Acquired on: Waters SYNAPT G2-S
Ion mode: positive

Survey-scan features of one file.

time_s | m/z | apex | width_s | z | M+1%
4 | 301.082 | 4.7e2 | 1 | - | -
4 | 181.933 | 2.8e2 | 1 | - | -
6 | 429.245 | 3.1e2 | 4 | - | -
6 | 219.060 | 3.8e2 | 1 | - | -
7 | 136.933 | 2.8e2 | 1 | - | -
7 | 268.915 | 3.5e2 | 5 | - | -
7 | 201.890 | 4.3e2 | 2 | - | -
8 | 295.092 | 2.8e2 | 1 | - | -
8 | 89.940 | 2.6e2 | 3 | - | -
8 | 192.942 | 2.6e2 | 3 | - | -
8 | 102.014 | 2.7e2 | 2 | - | -
9 | 217.861 | 2.9e2 | 2 | - | -
9 | 156.044 | 3.5e2 | 1 | - | -
9 | 258.889 | 3.7e2 | 2 | - | -
9 | 183.115 | 3.4e2 | 1 | - | -
9 | 94.965 | 2.5e2 | 2 | - | -
10 | 136.933 | 2.5e2 | 2 | - | -
11 | 413.272 | 3.1e2 | 1 | - | -
11 | 149.025 | 2.6e2 | 1 | - | -
11 | 181.937 | 2.5e2 | 1 | - | -
11 | 284.240 | 2.5e2 | 5 | - | -
11 | 191.145 | 4.6e2 | 3 | - | -
11 | 200.147 | 3.8e2 | 1 | - | -
11 | 102.014 | 3.3e2 | 1 | - | -
12 | 218.870 | 2.7e2 | 3 | - | -
12 | 156.044 | 2.4e2 | 1 | - | -
12 | 236.941 | 3.1e2 | 1 | - | -
12 | 137.965 | 2.8e2 | 3 | - | -
12 | 429.247 | 2.3e2 | 2 | - | -
14 | 197.130 | 2.3e2 | 3 | - | -
14 | 284.244 | 2.5e2 | 2 | - | -
15 | 413.272 | 3.2e2 | 2 | - | -
16 | 213.892 | 3.0e2 | 1 | - | -
16 | 219.056 | 2.3e2 | 2 | - | -
16 | 156.046 | 2.4e2 | 1 | - | -
17 | 183.116 | 3.0e2 | 2 | - | -
17 | 258.891 | 2.4e2 | 4 | - | -
18 | 429.245 | 2.4e2 | 4 | - | -
18 | 301.082 | 3.9e2 | 2 | - | -
18 | 247.895 | 2.7e2 | 3 | - | -
